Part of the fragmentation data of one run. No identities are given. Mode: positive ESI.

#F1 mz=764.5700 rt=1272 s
746.439   45
698.348   21
696.755   21
651.714   24
536.642   25
495.229   33
418.766   20
360.796   21
359.062   21
306.156   22
242.912   22
102.127   999

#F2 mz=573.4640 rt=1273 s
560.023   172
557.334   236
555.355   436
554.350   999
499.223   202
403.098   193
393.303   186
341.187   181
255.119   250
181.083   277
137.056   278
132.970   162
123.041   520
95.085   234

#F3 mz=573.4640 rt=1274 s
565.152   195
564.324   321
556.447   405
555.416   999
554.385   289
537.373   196
529.363   218
515.337   387
513.140   515
499.165   156
487.877   296
485.263   218
443.128   309
383.211   186

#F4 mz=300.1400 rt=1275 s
283.813   144
283.170   999
282.136   697
259.088   161
255.240   93
240.298   132
234.180   119
226.216   173
212.267   193
205.100   139
169.800   62
163.034   120
152.034   66
111.031   86

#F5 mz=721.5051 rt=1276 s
704.641   418
703.595   999
702.511   409
685.507   209
663.623   255
662.748   253
661.424   895
647.481   434
637.017   290
636.158   485
605.335   233
491.278   244
357.100   209
267.185   222

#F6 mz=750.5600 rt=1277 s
741.672   189
733.568   386
732.585   907
715.581   255
714.573   231
692.633   140
691.826   148
690.417   311
687.254   195
670.833   186
664.492   226
663.310   999
620.430   122
613.760   173

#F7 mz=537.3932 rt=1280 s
528.441   66
520.220   103
519.441   326
479.057   50
477.298   93
309.206   76
299.194   412
282.159   211
281.197   999
253.262   90

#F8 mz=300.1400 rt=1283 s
284.213   106
283.153   999
282.133   753
264.131   327
258.853   93
254.159   205
241.015   454
239.972   86
239.149   194
206.119   93
187.137   96
152.145   106
114.049   207
107.918   95

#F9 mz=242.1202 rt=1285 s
225.048   543
223.940   999
208.015   155
206.252   169
200.048   294
199.239   98
196.143   397
195.168   119
183.087   108
182.090   943
169.148   250
154.098   104
139.124   103
98.031   102

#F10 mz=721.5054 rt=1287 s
704.609   418
703.584   999
702.566   157
694.674   256
685.552   280
665.514   149
663.397   210
662.570   168
661.333   801
636.526   522
633.389   148
591.285   210
586.171   135
511.433   126

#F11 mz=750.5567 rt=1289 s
733.595   272
732.582   473
731.768   365
715.535   306
714.837   200
692.429   192
690.453   253
688.887   157
687.540   239
666.106   181
665.197   448
664.277   154
663.411   999
390.343   147

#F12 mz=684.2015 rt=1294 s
429.088   389
400.984   164
359.029   650
355.070   640
341.018   999
299.062   100
285.010   168
281.051   172
266.999   93
239.095   138
225.043   237
221.084   444
207.032   96
149.045   265

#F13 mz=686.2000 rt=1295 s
431.087   491
429.089   223
361.026   657
360.029   271
359.028   585
357.068   617
356.070   314
355.070   568
343.015   999
342.018   478
341.017   974
225.043   362
221.084   655
149.045   543

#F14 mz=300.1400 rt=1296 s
283.261   999
282.239   961
266.294   223
258.147   248
240.997   126
239.968   374
226.106   139
209.994   110
209.170   136
171.042   258
169.101   112
165.094   189
163.040   189
110.970   113

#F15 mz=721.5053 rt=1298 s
704.676   662
703.658   999
702.901   404
694.544   209
686.517   260
685.594   431
663.494   203
661.514   954
659.708   234
647.585   351
636.355   504
591.713   260
547.452   254
531.475   255

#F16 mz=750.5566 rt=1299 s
733.543   428
732.574   999
731.647   328
716.090   287
715.181   150
690.637   410
689.357   190
687.656   280
666.204   191
665.063   294
663.340   599
614.206   131
562.424   154
283.213   136

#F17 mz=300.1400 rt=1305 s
290.257   79
283.125   999
282.267   508
272.176   95
269.044   64
264.243   59
256.230   123
241.202   94
240.300   146
238.137   84
171.822   63
164.900   79
114.118   88
98.037   90

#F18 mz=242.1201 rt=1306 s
225.241   814
224.127   999
201.217   178
199.950   673
196.202   287
184.137   89
183.209   182
182.095   923
169.105   131
167.183   102
165.037   111
164.080   102
121.976   125
101.025   93

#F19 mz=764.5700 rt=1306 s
746.531   151
746.414   258
679.605   178
552.229   70
511.985   58
456.046   62
438.249   58
373.443   62
346.976   59
269.179   64
214.199   59
137.083   58
105.048   65
102.127   999

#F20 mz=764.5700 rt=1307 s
748.485   99
747.453   671
746.529   999
745.696   148
729.523   270
728.238   157
720.663   82
718.586   84
706.352   94
705.315   140
704.505   192
680.118   93
679.211   269
283.171   95

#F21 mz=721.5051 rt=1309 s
704.710   758
703.752   999
702.653   671
694.634   522
685.609   324
661.474   984
647.494   270
643.518   196
636.699   415
635.761   156
619.640   165
591.370   344
585.217   193
500.404   184

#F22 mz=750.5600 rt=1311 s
733.489   379
732.330   999
715.434   406
707.430   312
692.495   317
690.861   244
689.957   172
687.568   417
666.024   139
664.989   464
663.422   642
662.694   119
614.242   166
607.420   130

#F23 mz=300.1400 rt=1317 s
283.240   999
282.322   899
258.195   395
256.962   128
254.142   266
252.110   124
241.094   211
230.190   98
219.276   142
215.826   89
185.915   86
168.011   126
159.083   190
97.020   155

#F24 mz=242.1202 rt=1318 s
225.207   548
224.112   999
207.050   86
206.233   206
200.058   539
197.126   114
196.173   273
183.220   113
182.066   820
169.137   127
166.071   108
147.049   92
123.068   95
98.936   120

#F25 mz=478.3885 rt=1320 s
461.183   675
460.275   999
443.082   94
423.129   98
420.304   161
419.117   235
418.141   207
405.158   188
404.309   86
391.161   132
390.180   99
349.139   272
343.027   200
297.141   152

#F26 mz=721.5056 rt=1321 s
704.511   603
703.512   999
702.768   284
685.472   293
663.301   354
661.461   944
647.334   213
643.623   166
636.197   390
605.402   199
591.365   157
586.195   206
413.168   161
341.137   164

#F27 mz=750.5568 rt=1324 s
733.629   285
732.615   861
731.614   174
715.732   266
714.623   128
706.828   94
692.562   140
690.509   283
689.623   99
687.463   214
676.576   95
672.519   104
665.071   468
663.498   999

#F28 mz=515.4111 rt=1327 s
347.201   106
329.204   999
142.949   105

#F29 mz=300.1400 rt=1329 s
283.189   999
282.122   772
273.094   160
267.971   107
264.161   137
258.137   316
254.775   126
240.931   124
224.223   144
167.129   139
165.024   140
150.922   126
137.106   167
121.977   119

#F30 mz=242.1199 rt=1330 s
225.235   279
224.230   999
205.222   82
200.137   239
198.197   137
197.162   138
196.248   207
183.153   189
182.131   655
169.155   149
168.181   191
100.130   68
88.066   80
81.005   99

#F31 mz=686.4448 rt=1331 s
669.486   466
668.679   999
667.622   303
627.720   218
431.072   347
429.153   180

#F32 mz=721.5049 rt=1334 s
705.030   154
704.253   528
703.473   727
702.478   267
694.523   321
685.443   365
665.344   147
663.437   190
662.516   147
661.393   999
647.551   153
636.426   405
591.387   151
477.216   156

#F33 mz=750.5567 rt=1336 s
733.591   596
732.651   999
731.628   478
715.657   213
704.506   247
692.438   275
691.486   171
690.506   364
689.531   274
687.440   481
676.334   210
665.313   265
663.456   796
607.277   228

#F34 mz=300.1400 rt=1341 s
283.205   999
265.210   227
264.131   204
259.227   311
256.177   254
255.284   535
249.256   161
241.001   116
240.182   328
225.143   234
209.121   139
191.204   271
167.187   133
121.976   123

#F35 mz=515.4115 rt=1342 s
347.126   112
329.156   999
142.904   115

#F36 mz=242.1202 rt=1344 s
225.107   424
224.065   953
214.263   141
210.093   80
206.242   97
199.966   569
198.235   295
196.151   87
183.143   96
182.097   999
169.067   153
156.142   130
138.080   109
124.918   92

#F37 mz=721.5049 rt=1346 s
704.548   811
703.566   999
702.626   310
694.591   410
686.266   155
685.325   319
675.254   203
662.692   172
661.412   777
660.700   202
659.620   239
647.542   212
636.267   446
607.428   164

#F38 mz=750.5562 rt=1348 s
741.621   304
733.323   608
732.516   925
731.694   369
715.280   709
714.311   256
691.990   397
690.422   592
689.452   303
687.208   999
665.845   393
664.986   857
663.491   924
619.908   251

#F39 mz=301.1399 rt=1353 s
284.348   47
283.300   225
273.196   52
244.799   136
241.179   44
240.245   999
226.117   36
201.100   68
197.173   39
189.070   53
171.037   37
165.134   29
128.032   29
116.942   35

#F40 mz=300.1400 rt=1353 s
283.168   999
282.147   903
270.219   73
255.147   64
254.175   335
241.239   53
218.179   77
211.042   76
210.204   235
168.129   144
157.075   71
124.042   290
123.089   76
110.042   79

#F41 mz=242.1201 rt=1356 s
225.182   623
224.269   999
214.250   196
207.056   426
199.856   658
196.069   245
183.913   263
182.171   831
179.090   96
169.151   106
130.060   78
113.007   74
110.044   110
80.958   75

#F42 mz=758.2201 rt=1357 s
429.088   165
415.037   554
359.028   445
355.070   434
344.976   134
341.018   700
326.965   128
299.061   601
281.051   999
239.095   118
225.043   261
221.084   464
149.045   546
147.066   180

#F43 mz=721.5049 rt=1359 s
704.644   297
703.652   999
702.943   416
694.647   185
685.605   206
684.909   124
675.655   159
663.368   209
661.451   855
660.840   143
647.522   93
636.280   225
603.572   98
591.394   145

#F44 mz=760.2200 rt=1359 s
417.034   489
361.026   297
359.028   366
355.070   339
343.015   487
341.017   578
301.059   304
299.062   626
283.048   485
282.051   364
281.051   999
225.043   313
221.084   573
149.045   855

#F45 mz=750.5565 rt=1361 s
733.591   399
732.524   999
731.594   316
723.667   245
715.449   302
692.669   234
691.748   168
690.511   332
689.575   294
687.611   190
686.947   233
669.488   195
665.273   450
663.289   602

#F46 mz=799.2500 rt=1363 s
782.578   140
781.652   999
780.686   383
763.730   226
755.739   112
741.746   141
740.752   129
739.609   396
738.824   147
725.716   113
713.818   119
685.599   257
563.297   111
547.394   515

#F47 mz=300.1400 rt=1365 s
283.118   999
282.164   516
264.255   53
254.092   53
216.149   97
208.121   54
206.103   57
200.213   101
184.234   60
182.095   67
163.163   79
119.999   113
98.073   80
96.085   95

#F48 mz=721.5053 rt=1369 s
645.365   775
592.876   642
549.315   735
436.185   652
383.211   657
373.101   632
371.161   999
357.146   798
345.152   738
316.071   694
245.229   640
123.041   893
110.000   639
92.926   644

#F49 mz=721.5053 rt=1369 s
704.565   340
703.653   709
702.531   415
694.608   337
686.651   131
685.453   245
675.556   219
665.412   140
663.428   226
661.509   999
637.253   164
636.355   315
591.478   248
531.572   176

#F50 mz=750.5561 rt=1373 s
733.456   402
732.617   999
731.721   178
723.540   414
715.624   252
714.378   272
692.358   288
690.505   600
689.629   224
687.451   411
676.352   186
664.981   231
663.448   727
613.955   175

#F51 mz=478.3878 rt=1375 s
469.451   131
461.289   547
460.222   999
443.259   146
420.224   195
419.259   270
418.284   288
405.260   152
404.296   170
392.864   127
357.120   179
349.180   219
347.178   152
343.152   183

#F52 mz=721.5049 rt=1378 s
700.164   686
695.625   641
472.252   712
465.457   807
371.163   999
322.000   620
255.115   681
195.098   691
159.829   611
138.127   663
95.084   600

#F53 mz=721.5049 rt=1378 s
704.443   292
703.557   976
702.589   405
694.563   421
686.680   325
685.355   227
663.357   158
661.291   999
647.632   149
636.259   498
633.360   149
591.249   302
533.248   153
481.232   166

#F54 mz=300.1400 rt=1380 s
283.260   999
282.086   365
265.023   184
264.047   50
258.875   66
258.096   97
256.018   75
253.227   144
248.086   80
240.072   55
237.160   88
212.027   45
178.994   155
152.086   63

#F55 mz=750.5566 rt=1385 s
733.583   961
732.619   999
731.909   692
723.470   276
715.418   452
714.341   339
692.440   383
690.668   651
689.951   760
687.475   323
669.472   487
665.243   677
663.478   818
620.509   343

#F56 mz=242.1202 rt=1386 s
225.153   534
224.174   999
206.089   189
200.038   225
197.175   87
196.159   274
182.129   849
181.202   171
164.981   102
161.129   126
156.066   84
142.093   108
133.173   79
127.092   124

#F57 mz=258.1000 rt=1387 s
241.125   999
240.063   706
230.212   62
226.198   59
223.129   81
222.225   103
215.039   119
212.063   86
198.157   133
167.051   67
158.026   94
149.083   60
122.979   67
112.102   66

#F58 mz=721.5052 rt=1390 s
560.018   693
539.490   905
436.981   775
371.166   999
253.736   814
251.126   792
136.006   633
121.022   751

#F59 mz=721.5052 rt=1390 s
704.506   320
703.569   859
702.542   207
694.732   171
686.653   296
685.486   254
663.271   131
661.422   999
647.373   141
637.050   127
636.299   410
591.353   295
489.462   132
459.364   126

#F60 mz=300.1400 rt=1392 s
283.177   999
282.234   875
277.266   102
265.230   87
257.809   325
255.161   70
243.876   84
240.285   72
238.025   245
227.250   145
210.178   73
181.222   70
169.189   79
139.105   75

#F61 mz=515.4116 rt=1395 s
347.111   109
329.091   999
142.888   103
114.889   20

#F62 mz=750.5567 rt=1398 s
741.522   156
733.548   518
732.635   999
731.627   333
723.651   164
715.408   388
714.515   323
692.403   370
690.449   482
687.394   326
676.723   163
665.113   426
663.335   399
603.793   162

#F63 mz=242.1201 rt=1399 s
242.122   157
225.174   326
224.221   999
214.156   84
199.954   195
197.188   83
196.142   173
184.226   73
183.226   148
182.059   777
180.127   70
169.072   121
168.190   91
98.012   61

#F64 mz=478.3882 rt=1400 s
461.194   614
460.261   999
443.204   172
420.337   259
419.201   458
418.308   243
405.278   199
394.004   177
392.862   175
391.182   195
357.029   235
349.146   166
347.205   221
297.216   142

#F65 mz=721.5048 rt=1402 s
605.373   805
590.967   421
549.318   603
499.480   417
414.297   506
371.161   999
266.267   461
239.914   459
219.154   423
193.823   393
123.012   433
109.101   681
104.091   440

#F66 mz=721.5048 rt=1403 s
704.568   507
703.670   999
702.665   296
694.658   142
691.069   144
685.439   341
663.016   251
661.401   901
643.532   194
636.333   379
633.448   149
595.389   180
591.383   225
531.482   139

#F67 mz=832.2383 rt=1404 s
415.037   257
400.984   133
359.028   178
355.070   999
341.017   267
299.062   320
285.010   210
281.051   517
266.999   118
239.095   128
225.043   161
221.084   482
149.045   289
147.066   99

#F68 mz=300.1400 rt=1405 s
283.217   999
282.273   718
265.189   89
264.302   401
258.881   102
254.207   113
212.042   167
182.121   51
167.915   114
164.879   56
155.971   93
145.027   80
140.082   54
137.024   72

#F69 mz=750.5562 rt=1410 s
733.485   313
732.567   999
731.702   298
715.550   248
714.925   196
706.375   101
692.235   201
691.277   124
690.488   361
687.382   388
676.141   121
665.041   459
663.446   258
662.842   206

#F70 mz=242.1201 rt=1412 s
225.217   480
224.220   999
213.006   87
206.207   162
200.050   276
197.922   104
184.128   128
183.108   218
181.998   911
170.182   113
169.013   100
140.005   126
123.999   146
98.054   85

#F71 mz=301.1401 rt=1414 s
283.193   458
266.202   69
255.323   176
245.093   320
242.276   101
241.189   230
240.177   999
227.163   64
217.223   75
211.154   112
189.118   106
147.139   129
111.111   115
108.984   95

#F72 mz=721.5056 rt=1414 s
605.379   548
413.271   446
371.157   586
286.321   385
283.870   441
255.118   547
212.167   512
197.076   470
181.085   563
123.041   999

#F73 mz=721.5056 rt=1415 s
704.614   651
703.526   999
702.534   308
694.602   272
686.736   236
685.675   323
663.442   313
661.390   963
647.598   169
637.058   161
636.170   426
591.359   282
533.313   154
385.113   170

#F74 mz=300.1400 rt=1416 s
283.332   999
282.084   589
265.335   289
264.205   82
258.226   214
254.142   102
240.920   225
239.834   223
212.254   128
199.059   110
194.221   112
181.063   85
157.075   86
123.088   82

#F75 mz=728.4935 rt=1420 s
728.496   999
711.442   35
710.577   35
709.679   13
699.548   12
698.423   12
670.472   7

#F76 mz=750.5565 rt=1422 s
733.555   343
732.714   999
731.588   160
723.456   130
715.461   274
692.428   258
691.432   122
690.480   434
687.470   470
678.807   129
665.252   337
663.181   353
614.271   171
403.118   161

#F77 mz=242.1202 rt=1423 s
225.186   610
224.179   999
214.256   89
206.169   234
200.198   174
196.177   220
185.035   80
183.023   347
182.084   840
179.206   106
172.222   91
169.104   203
125.100   89
98.113   153

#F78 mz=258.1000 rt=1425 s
241.147   999
240.220   761
238.134   52
230.215   74
222.187   60
218.000   65
216.184   93
213.070   284
212.226   171
199.067   97
197.989   287
187.233   51
152.198   73
129.825   108

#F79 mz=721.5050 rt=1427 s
493.255   698
472.895   842
383.732   715
350.074   655
327.129   710
292.116   624
255.119   816
217.072   592
133.088   720
123.041   999

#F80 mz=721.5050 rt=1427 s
712.819   155
704.624   493
703.604   809
702.829   327
686.655   214
685.410   380
675.350   129
663.371   279
661.373   999
659.415   125
647.278   172
636.396   202
595.352   119
591.484   267

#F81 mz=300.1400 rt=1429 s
284.039   88
283.259   547
282.250   999
270.191   125
264.064   144
259.030   278
258.127   135
241.062   342
240.195   175
237.097   271
235.878   317
218.267   118
139.013   98
134.970   90

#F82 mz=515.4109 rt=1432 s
347.100   125
329.140   999
328.284   37
142.893   108

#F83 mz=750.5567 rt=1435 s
733.567   358
732.654   999
731.693   331
723.671   127
716.537   130
715.572   306
714.626   130
704.389   274
692.407   298
690.618   476
689.608   183
687.560   377
665.427   277
663.500   446

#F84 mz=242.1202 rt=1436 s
225.143   399
224.069   999
200.068   206
198.103   68
193.056   72
184.047   112
183.086   125
181.993   433
181.196   67
178.219   130
166.061   135
154.106   117
142.094   71
93.084   59

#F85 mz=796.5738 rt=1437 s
796.571   999
779.563   19
778.690   16
777.608   6
763.449   44
747.424   10
711.243   5

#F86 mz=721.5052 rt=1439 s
667.490   923
605.364   662
526.657   642
469.023   504
423.237   667
371.161   999
283.794   561
255.119   711
182.177   610
181.081   958
130.162   541
123.042   606
97.099   551
97.080   531

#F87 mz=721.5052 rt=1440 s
704.562   374
703.485   999
702.621   588
694.512   189
686.560   135
685.513   161
665.361   121
663.374   229
661.400   932
643.566   128
636.151   365
591.304   243
464.923   132
377.224   134

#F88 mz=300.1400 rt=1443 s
284.084   140
283.196   999
282.189   723
272.225   89
264.195   150
254.204   73
251.034   59
241.087   115
240.160   116
183.172   87
168.208   95
149.094   104
122.956   167
114.125   101

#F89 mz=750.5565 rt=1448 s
733.580   326
732.645   999
731.852   271
715.595   378
714.608   268
692.535   375
691.521   119
690.289   674
687.485   353
669.397   176
665.591   191
664.847   230
663.525   305
662.918   149

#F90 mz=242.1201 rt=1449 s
225.146   367
224.150   999
223.144   106
188.083   77
186.145   94
185.098   77
184.114   169
183.122   226
182.021   686
169.116   64
168.042   83
164.190   89
142.040   72
113.059   67

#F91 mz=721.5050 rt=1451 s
661.436   782
605.398   536
371.167   999
351.104   544
315.037   618
311.968   453
302.983   526
255.120   944
197.080   936
123.042   745
102.066   519

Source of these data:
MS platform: LTQ Velos ETD
Sample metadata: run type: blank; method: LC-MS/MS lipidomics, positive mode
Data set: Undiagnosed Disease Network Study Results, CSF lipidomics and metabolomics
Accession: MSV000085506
